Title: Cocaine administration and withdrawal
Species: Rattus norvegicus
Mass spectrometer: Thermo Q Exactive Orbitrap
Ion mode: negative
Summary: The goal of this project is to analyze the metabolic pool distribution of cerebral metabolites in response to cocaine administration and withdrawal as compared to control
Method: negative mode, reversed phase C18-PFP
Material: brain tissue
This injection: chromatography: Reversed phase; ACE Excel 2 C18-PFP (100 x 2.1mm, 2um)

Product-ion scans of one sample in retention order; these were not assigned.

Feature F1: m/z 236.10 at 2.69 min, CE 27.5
**VS above 50% of base peak** 87.99 146.93
**S 20-50%** 164.12 191.95
**M 5-20%** 218.07 148.06 220.11 192.97
**W below 5%** 165.09

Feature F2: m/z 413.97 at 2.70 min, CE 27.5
**VS above 50% of base peak** 397.10
**S 20-50%** 396.34 355.19 341.01 353.10 338.11
**M 5-20%** 190.03 352.14 395.12 294.14 334.16 370.19
**W below 5%** 354.20 369.17 337.18 378.15 205.16

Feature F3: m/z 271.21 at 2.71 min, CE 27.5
**VS above 50% of base peak** 131.02 196.02
**S 20-50%** 227.01
**M 5-20%** 209.17 196.94 252.77 132.04 112.96 161.92 228.09
**W below 5%** 192.24 242.98 254.14 226.04 182.12

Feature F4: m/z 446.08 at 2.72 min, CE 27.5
**VS above 50% of base peak** 366.16
**M 5-20%** 367.15 364.13 334.11

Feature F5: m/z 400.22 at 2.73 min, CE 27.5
**VS above 50% of base peak** 383.03
**S 20-50%** 192.09
**M 5-20%** 207.10 190.06

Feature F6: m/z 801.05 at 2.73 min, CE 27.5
**VS above 50% of base peak** 400.11
**M 5-20%** 383.15

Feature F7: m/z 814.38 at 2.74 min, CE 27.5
**VS above 50% of base peak** 702.79 400.10 797.24 795.47 414.04 338.13 768.53
**S 20-50%** 753.93 798.21 796.32 623.26 764.30 622.38 789.88 425.02 360.31 785.43 436.32 791.90 593.22 412.51 516.04 703.41 606.10 339.37 698.38
**M 5-20%** 701.72 665.31

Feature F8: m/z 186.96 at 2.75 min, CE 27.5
**VS above 50% of base peak** 186.96
**S 20-50%** 106.95 79.84 80.96
**W below 5%** 108.09 143.14

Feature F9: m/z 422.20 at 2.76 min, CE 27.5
**VS above 50% of base peak** 405.10
**M 5-20%** 406.18 378.09 287.06

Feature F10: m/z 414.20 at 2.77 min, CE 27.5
**VS above 50% of base peak** 355.08
**S 20-50%** 338.12
**M 5-20%** 396.18 397.06 356.18
**W below 5%** 282.10

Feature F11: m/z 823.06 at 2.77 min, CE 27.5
**VS above 50% of base peak** 806.21
**S 20-50%** 422.26 400.08 789.19
**M 5-20%** 405.20 383.11

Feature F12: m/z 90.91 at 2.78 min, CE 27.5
**VS above 50% of base peak** 91.00
**M 5-20%** 70.95
**W below 5%** 88.95 58.95

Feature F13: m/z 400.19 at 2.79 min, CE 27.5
**VS above 50% of base peak** 192.00 383.07
**S 20-50%** 207.07 190.08

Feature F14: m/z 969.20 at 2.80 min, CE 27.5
**VS above 50% of base peak** 954.10
**S 20-50%** 954.93 586.35
**M 5-20%** 951.08 826.55 661.43 526.28 774.33 955.69 946.38 825.87 950.00 679.53 925.32 945.64 775.29 383.03
**W below 5%** 587.30 527.43 811.13 859.73 931.49 948.67 937.76 588.38

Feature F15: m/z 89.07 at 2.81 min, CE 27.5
**VS above 50% of base peak** 88.99
**W below 5%** 70.90

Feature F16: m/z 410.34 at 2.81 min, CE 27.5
**VS above 50% of base peak** 392.26 281.12
**S 20-50%** 263.04 127.96
**M 5-20%** 393.22 282.13 219.20 366.23 264.10
**W below 5%** 348.24

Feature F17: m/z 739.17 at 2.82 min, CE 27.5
**VS above 50% of base peak** 721.11 708.59 729.88
**S 20-50%** 707.85 699.10
**M 5-20%** 730.57 721.85 717.20 646.08 710.35 515.34 699.90 514.44 666.34
**W below 5%** 665.43 637.10 711.28 643.79 615.04

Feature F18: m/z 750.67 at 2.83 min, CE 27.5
**VS above 50% of base peak** 728.05 719.13
**S 20-50%** 740.86 729.02 720.06 741.51
**M 5-20%** 635.21 732.25 656.96 710.43 666.41 731.17 657.84 626.00 685.62
**W below 5%** 689.48 711.33 688.31 733.31 667.37 658.55

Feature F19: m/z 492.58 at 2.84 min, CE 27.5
**VS above 50% of base peak** 471.75 430.36
**S 20-50%** 374.15 354.67 477.59 365.33 374.81 478.22 480.63
**M 5-20%** 167.00 473.00 474.13 431.04 355.34 449.54 281.12 424.33 465.58 184.06 456.43 356.34 448.19 475.11
**W below 5%** 417.41 431.65 363.74 481.47 332.59

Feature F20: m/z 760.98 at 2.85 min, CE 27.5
**VS above 50% of base peak** 739.10
**S 20-50%** 646.04
**M 5-20%** 740.00 729.82
**W below 5%** 688.28 742.24

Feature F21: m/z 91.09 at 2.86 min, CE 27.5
**VS above 50% of base peak** 90.95
**M 5-20%** 71.06
**W below 5%** 58.99 88.87

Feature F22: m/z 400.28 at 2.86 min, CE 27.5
**VS above 50% of base peak** 383.02 192.03
**S 20-50%** 206.98
**M 5-20%** 190.05 384.15 300.27
**W below 5%** 381.27 326.30

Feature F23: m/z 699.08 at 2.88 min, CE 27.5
**VS above 50% of base peak** 340.96 383.18
**S 20-50%** 681.22
**M 5-20%** 442.73 280.77 654.21 255.00 539.21 668.52 680.26 655.11 679.58 656.13 667.16 682.06 663.32
**W below 5%** 221.06 609.51 639.33 637.35 330.33 262.86 628.07 636.23

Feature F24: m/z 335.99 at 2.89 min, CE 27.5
**VS above 50% of base peak** 256.03
**M 5-20%** 257.10

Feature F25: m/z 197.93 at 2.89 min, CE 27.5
**VS above 50% of base peak** 180.95

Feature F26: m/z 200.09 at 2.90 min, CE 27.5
**VS above 50% of base peak** 182.96
**S 20-50%** 181.94

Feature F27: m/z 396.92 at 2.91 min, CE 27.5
**VS above 50% of base peak** 198.13

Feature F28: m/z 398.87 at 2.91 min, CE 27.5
**VS above 50% of base peak** 198.00 199.03
**S 20-50%** 200.11

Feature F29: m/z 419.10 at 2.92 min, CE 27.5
**VS above 50% of base peak** 197.97
**M 5-20%** 180.96 199.00

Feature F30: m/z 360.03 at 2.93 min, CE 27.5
**VS above 50% of base peak** 270.00 312.04
**S 20-50%** 198.01
**M 5-20%** 300.12
**W below 5%** 342.01
